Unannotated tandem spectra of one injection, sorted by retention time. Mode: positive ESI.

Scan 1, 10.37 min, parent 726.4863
mz: [117.089,123.040,137.056,175.134,179.065,181.082,193.082,195.100,197.076,209.078,221.113,223.091,237.108,253.101,255.119,295.148,329.156,367.169,369.188,380.241,385.181,397.183,409.255,505.337,621.413,685.431,723.466,726.485]
height: [1,2,2,1,1,1,1,1,2,1,1,1,2,1,1,1,1,1,1,1,1,1,1,1,1,1,1,100]

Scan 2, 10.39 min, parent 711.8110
mz: [99.080,117.091,123.041,137.056,175.131,179.068,181.082,193.082,195.099,197.077,209.075,211.093,223.092,237.107,253.104,255.116,329.153,351.175,381.183,389.250,403.189,417.259,447.289,533.346,621.417,679.461,695.453,711.809]
height: [1,2,3,1,1,1,1,1,1,1,2,1,1,2,1,1,1,1,1,1,1,1,1,1,1,1,1,100]

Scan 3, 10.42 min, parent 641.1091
mz: [117.090,123.041,137.056,175.130,186.123,197.077,223.095,237.105,255.118,329.155,331.205,341.154,351.221,380.243,389.248,409.265,409.767,438.283,438.787,447.293,448.293,467.305,467.808,496.326,505.330,525.351,563.374,621.418]
height: [44,80,48,34,43,47,41,35,44,36,48,34,42,65,100,92,37,74,41,89,35,74,51,62,89,41,40,37]

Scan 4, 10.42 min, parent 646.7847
mz: [123.041,137.056,175.134,181.084,183.062,193.083,197.077,211.094,237.109,255.119,271.113,329.154,331.206,341.154,343.170,380.241,389.247,409.263,438.283,438.788,447.290,467.305,496.319,505.331,563.371,621.414,643.526,644.553]
height: [82,64,45,40,45,35,64,51,35,63,35,100,36,58,36,57,73,74,82,41,100,56,39,85,72,91,48,41]

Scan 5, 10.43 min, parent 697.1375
mz: [108.085,115.074,123.041,137.056,175.131,181.083,193.083,195.096,197.077,209.076,211.093,237.110,251.124,255.119,271.113,295.151,309.163,325.159,329.156,341.153,381.183,424.273,447.289,453.287,621.409,648.440,695.340,697.134]
height: [1,2,4,2,1,3,2,2,2,2,2,1,1,3,1,1,1,1,2,1,2,1,2,2,2,1,2,100]

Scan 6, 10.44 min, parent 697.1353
mz: [99.080,115.074,117.089,123.041,137.057,175.130,179.104,181.082,193.082,195.098,197.077,209.078,237.109,253.101,255.120,267.118,271.115,329.153,343.169,381.187,397.175,409.267,447.291,482.312,563.373,648.435,679.453,697.134]
height: [2,1,1,3,1,1,1,2,1,2,2,2,2,1,1,1,1,1,1,1,1,1,2,1,1,1,1,100]

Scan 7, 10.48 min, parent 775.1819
mz: [89.059,99.080,123.040,133.085,137.056,157.120,181.083,193.080,195.096,197.078,209.076,211.093,237.107,253.101,255.119,267.121,269.131,325.158,329.154,341.159,385.183,387.193,397.180,403.188,441.204,773.389,773.613,775.182]
height: [1,1,2,1,1,1,2,1,2,2,1,1,1,1,1,1,1,1,1,1,1,1,1,1,1,1,2,100]

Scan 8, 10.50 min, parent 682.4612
mz: [117.090,123.041,137.056,181.082,193.082,195.099,197.077,209.077,211.092,223.094,237.109,251.123,255.116,267.116,323.143,329.153,351.176,381.189,389.248,431.276,447.291,460.301,467.301,505.335,563.375,679.188,679.453,682.459]
height: [2,5,3,2,2,2,3,2,2,1,2,2,3,3,2,3,1,3,2,2,2,2,2,2,1,2,2,100]

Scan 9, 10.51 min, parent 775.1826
mz: [99.080,117.092,123.042,133.084,137.056,177.111,181.083,197.078,209.077,211.092,237.111,255.122,311.141,325.160,369.188,385.181,387.192,399.193,401.181,415.187,541.342,570.866,679.461,738.507,773.369,773.547,773.637,775.183]
height: [1,1,3,1,2,1,1,2,1,1,1,1,1,1,1,1,1,1,1,1,1,1,1,1,1,1,1,100]

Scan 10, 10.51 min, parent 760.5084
mz: [89.059,117.090,123.041,133.085,137.057,177.112,181.084,193.082,195.098,197.077,209.078,211.092,223.092,255.120,267.119,295.151,329.156,345.150,369.186,385.181,387.194,403.191,415.191,435.257,453.289,757.371,757.631,760.508]
height: [1,2,4,1,2,1,2,1,1,2,1,1,1,2,1,1,2,1,1,1,1,2,1,1,1,1,1,100]

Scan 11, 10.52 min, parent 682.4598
mz: [117.091,121.061,123.040,137.056,181.083,193.081,195.099,197.077,209.076,211.093,221.113,223.091,237.109,251.124,255.119,271.113,329.156,339.140,341.155,345.154,375.239,381.184,389.250,438.285,447.289,460.296,679.456,682.459]
height: [1,1,4,2,3,2,2,2,1,1,1,1,1,1,2,1,2,1,1,1,1,1,1,1,1,1,2,100]

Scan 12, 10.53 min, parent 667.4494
mz: [117.090,123.041,137.057,175.133,179.066,181.082,193.081,195.098,197.078,233.173,237.108,251.125,253.102,255.118,295.148,329.154,345.151,380.244,389.245,409.262,438.283,447.289,467.306,496.328,505.331,563.370,665.341,667.448]
height: [2,4,2,1,2,2,2,3,3,2,2,1,1,2,2,2,1,2,2,2,3,4,2,2,2,1,2,100]

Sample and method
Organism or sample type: Mus musculus
Mass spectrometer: maXis
Preparation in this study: Fecal samples extracted with methanol; C18 reversed-phase UHPLC, Bruker maXis Impact, positive polarity LC-MS/MS.
Method: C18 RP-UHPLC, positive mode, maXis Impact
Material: feces
Extract: methanol
Project: SEED Mouse Fecal
